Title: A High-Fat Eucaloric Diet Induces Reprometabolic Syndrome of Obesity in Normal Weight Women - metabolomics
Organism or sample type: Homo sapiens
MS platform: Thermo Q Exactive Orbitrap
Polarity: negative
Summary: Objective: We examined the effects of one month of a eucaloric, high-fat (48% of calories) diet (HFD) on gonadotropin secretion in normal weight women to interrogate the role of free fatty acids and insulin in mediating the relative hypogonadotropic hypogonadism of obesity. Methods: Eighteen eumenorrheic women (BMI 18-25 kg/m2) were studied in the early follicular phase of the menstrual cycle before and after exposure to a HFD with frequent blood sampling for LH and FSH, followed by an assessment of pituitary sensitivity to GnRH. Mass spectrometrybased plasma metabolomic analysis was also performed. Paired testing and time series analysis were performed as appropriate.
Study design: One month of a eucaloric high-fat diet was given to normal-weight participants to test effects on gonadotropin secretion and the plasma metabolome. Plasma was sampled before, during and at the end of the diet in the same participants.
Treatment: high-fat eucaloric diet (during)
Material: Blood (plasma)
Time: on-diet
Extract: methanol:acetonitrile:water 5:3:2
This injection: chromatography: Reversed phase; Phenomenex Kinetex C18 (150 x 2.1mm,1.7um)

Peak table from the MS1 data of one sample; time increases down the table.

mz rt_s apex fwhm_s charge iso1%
618.866 93 1.8e4 4 - -
266.939 93 1.7e4 3 - -
530.875 93 1.4e4 2 - -
566.874 94 1.9e5 4 - -
552.859 94 1.7e5 4 - -
620.846 94 1.1e5 4 - -
386.930 94 6.2e4 9 - -
528.877 94 6.0e4 4 - -
664.852 94 4.7e4 5 - -
718.825 94 4.5e4 4 - -
688.836 94 4.4e4 4 - -
536.863 94 4.2e4 4 - -
726.810 94 3.8e4 4 - -
794.798 94 3.4e4 5 - -
452.903 94 3.4e4 10 - -
454.917 94 3.2e4 8 - -
474.904 94 2.7e4 3 - -
824.785 94 2.7e4 2 - -
446.913 94 2.5e4 3 - -
612.838 94 2.5e4 3 - -
878.759 94 2.3e4 2 - -
692.883 94 2.2e4 4 - -
384.915 94 2.1e4 7 - -
748.813 94 2.1e4 1 - -
550.880 94 1.9e4 4 - -
460.929 94 1.5e4 2 - -
440.902 94 6.2e4 5 - -
438.886 94 5.9e4 6 - -
554.856 94 2.8e4 4 - -
430.899 94 2.4e5 5 - -
674.797 94 6.0e4 3 - -
460.889 94 4.8e4 4 - -
604.851 94 3.9e4 5 - -
392.902 94 3.8e4 3 - -
322.956 94 3.5e4 5 - -
826.747 94 3.1e4 3 - -
734.797 94 2.7e4 3 - -
378.926 94 2.5e4 4 - -
584.846 94 2.4e4 3 - -
756.797 94 2.2e4 3 - -
544.850 94 2.1e4 3 - -
638.819 94 1.9e4 2 - -
508.889 94 1.6e4 3 - -
416.884 95 3.4e5 5 1 9
484.871 95 2.8e5 5 - -
362.912 95 2.6e5 6 1 8
514.861 95 1.4e5 4 - -
568.833 95 1.4e5 4 - -
372.915 95 1.3e5 6 - -
582.848 95 1.1e5 4 - -
522.848 95 9.2e4 4 - -
636.820 95 8.9e4 3 - -
334.918 95 7.8e4 7 - -
590.836 95 7.8e4 4 - -
658.823 95 5.7e4 4 - -
250.955 95 5.7e4 7 - -
742.784 95 4.6e4 3 - -
704.809 95 4.4e4 4 - -
666.810 95 3.8e4 3 - -
432.896 95 3.8e4 6 - -
720.783 95 3.6e4 3 - -
682.783 95 2.8e4 2 - -
688.810 95 2.7e4 3 - -
842.719 95 2.7e4 2 - -
680.826 95 2.6e4 3 - -
620.824 95 2.3e4 4 - -
500.845 95 1.9e5 4 - -
486.868 95 5.3e4 5 - -
470.892 95 4.6e4 6 - -
758.758 95 3.5e4 3 - -
570.831 95 3.3e4 3 - -
296.922 95 2.6e4 4 - -
197.950 95 2.5e4 5 - -
182.967 95 2.3e4 11 - -
608.808 95 2.1e4 2 - -
524.864 95 1.9e4 3 - -
166.011 95 1.9e4 12 - -
358.847 95 1.8e4 3 - -
432.858 95 2.4e5 4 - -
304.927 95 2.3e5 5 - -
294.924 95 2.0e5 5 - -
446.873 95 1.0e5 4 - -
584.807 95 9.9e4 3 - -
454.861 95 9.7e4 4 - -
606.810 95 9.7e4 4 - -
456.876 95 8.7e4 4 - -
622.783 95 8.0e4 3 - -
402.905 95 6.7e4 6 - -
370.899 95 6.6e4 5 - -
690.771 95 6.4e4 3 - -
652.794 95 6.4e4 3 - -
530.835 95 5.5e4 3 - -
598.823 95 5.3e4 4 - -
502.842 95 5.3e4 4 - -
552.837 95 3.9e4 4 - -
774.733 95 3.1e4 2 - -
668.769 95 2.9e4 2 - -
692.769 95 2.7e4 2 - -
516.858 95 2.7e4 4 - -
448.871 95 2.4e4 3 - -
